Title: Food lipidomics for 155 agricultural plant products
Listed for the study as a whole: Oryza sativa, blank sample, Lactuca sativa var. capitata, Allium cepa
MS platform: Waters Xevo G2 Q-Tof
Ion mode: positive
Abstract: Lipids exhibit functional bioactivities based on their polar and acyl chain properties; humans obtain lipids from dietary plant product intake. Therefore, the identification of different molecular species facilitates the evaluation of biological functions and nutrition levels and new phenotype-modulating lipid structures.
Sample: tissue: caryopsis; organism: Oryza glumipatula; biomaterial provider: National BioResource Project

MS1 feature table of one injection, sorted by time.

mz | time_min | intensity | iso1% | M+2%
413.266 | 11.56 | 8.0e2 | - | -
205.083 | 11.56 | 7.4e2 | - | -
1017.959 | 11.56 | 7.1e2 | - | -
1005.938 | 11.56 | 6.4e2 | - | -
179.110 | 11.56 | 6.9e2 | - | -
114.094 | 11.56 | 6.2e2 | - | -
211.134 | 11.57 | 7.1e2 | - | -
171.148 | 11.57 | 1.1e3 | - | -
185.081 | 11.57 | 9.5e2 | - | -
1008.906 | 11.57 | 7.5e2 | - | -
157.090 | 11.57 | 6.6e2 | - | -
188.951 | 11.57 | 8.2e2 | - | -
107.071 | 11.57 | 6.7e2 | - | -
1023.863 | 11.57 | 5.9e2 | - | -
309.219 | 11.58 | 8.1e2 | - | -
1007.895 | 11.58 | 7.0e2 | - | -
477.370 | 11.58 | 6.0e2 | - | -
1040.953 | 11.59 | 1.7e3 | 85 | -
102.091 | 11.59 | 6.0e2 | - | -
976.934 | 11.59 | 1.2e3 | - | -
1043.960 | 11.59 | 9.7e2 | - | -
103.105 | 11.59 | 7.6e2 | - | -
371.320 | 11.60 | 7.5e2 | - | -
205.088 | 11.60 | 6.3e2 | - | -
225.108 | 11.60 | 9.2e2 | - | -
280.163 | 11.60 | 6.0e2 | - | -
129.103 | 11.61 | 1.9e3 | - | -
1007.871 | 11.61 | 6.3e2 | - | -
399.334 | 11.61 | 1.5e3 | - | -
876.783 | 11.61 | 1.1e3 | - | -
199.175 | 11.61 | 7.8e2 | - | -
301.139 | 11.61 | 7.6e2 | - | -
902.792 | 11.61 | 7.1e2 | - | -
874.762 | 11.62 | 9.1e2 | - | -
155.108 | 11.62 | 6.5e2 | - | -
420.321 | 11.62 | 1.5e3 | 34 | -
123.077 | 11.62 | 7.1e2 | - | -
1014.942 | 11.62 | 6.3e2 | - | -
149.017 | 11.63 | 9.5e2 | - | -
183.099 | 11.63 | 8.6e2 | - | -
207.159 | 11.63 | 7.0e2 | - | -
185.116 | 11.63 | 8.0e2 | - | -
227.128 | 11.64 | 1.6e3 | - | -
151.097 | 11.64 | 1.3e3 | - | -
450.330 | 11.64 | 9.5e2 | - | -
211.124 | 11.64 | 9.0e2 | - | -
128.105 | 11.64 | 6.5e2 | - | -
183.103 | 11.64 | 9.7e2 | - | -
195.124 | 11.66 | 9.6e2 | - | -
171.105 | 11.66 | 8.3e2 | - | -
265.146 | 11.66 | 6.0e2 | - | -
420.316 | 11.66 | 1.6e3 | - | -
169.119 | 11.66 | 6.5e2 | - | -
338.337 | 11.66 | 7.1e2 | - | -
103.110 | 11.67 | 1.2e3 | - | -
309.230 | 11.67 | 9.1e2 | - | -
207.163 | 11.67 | 8.1e2 | - | -
205.083 | 11.67 | 6.6e2 | - | -
155.069 | 11.67 | 6.4e2 | - | -
1002.924 | 11.68 | 1.8e3 | - | -
258.175 | 11.68 | 6.5e2 | - | -
279.158 | 11.68 | 1.7e3 | - | -
239.125 | 11.68 | 8.2e2 | - | -
450.348 | 11.68 | 6.0e2 | - | -
1040.941 | 11.69 | 7.1e2 | - | -
399.346 | 11.70 | 1.2e3 | - | -
874.775 | 11.70 | 7.8e2 | - | -
876.785 | 11.70 | 1.1e3 | - | -
371.316 | 11.70 | 8.7e2 | - | -
280.165 | 11.70 | 7.0e2 | - | -
128.106 | 11.70 | 6.7e2 | - | -
187.130 | 11.71 | 6.7e2 | - | -
139.047 | 11.71 | 7.1e2 | - | -
1002.950 | 11.72 | 8.5e2 | - | -
449.338 | 11.72 | 7.5e2 | - | -
167.033 | 11.72 | 6.3e2 | - | -
167.108 | 11.72 | 8.9e2 | - | -
309.223 | 11.73 | 6.2e2 | - | -
211.133 | 11.73 | 1.1e3 | - | -
384.344 | 11.73 | 6.3e2 | - | -
129.101 | 11.74 | 1.4e3 | - | -
413.264 | 11.74 | 8.1e2 | - | -
183.103 | 11.74 | 8.1e2 | - | -
188.958 | 11.74 | 1.5e3 | - | -
444.399 | 11.74 | 1.1e3 | - | -
171.150 | 11.75 | 1.1e3 | - | -
449.332 | 11.75 | 5.9e2 | - | -
413.269 | 11.75 | 6.7e2 | - | -
393.280 | 11.76 | 8.8e2 | - | -
227.199 | 11.76 | 7.4e2 | - | -
477.366 | 11.76 | 6.7e2 | - | -
1033.964 | 11.76 | 8.6e2 | - | -
399.357 | 11.76 | 7.4e2 | - | -
169.082 | 11.78 | 8.1e2 | - | -
1032.974 | 11.79 | 1.7e3 | - | -
449.340 | 11.79 | 7.2e2 | - | -
147.935 | 11.80 | 1.4e3 | - | -
993.948 | 11.80 | 1.3e3 | - | -
371.312 | 11.80 | 7.4e2 | - | -
996.907 | 11.81 | 1.3e3 | - | -
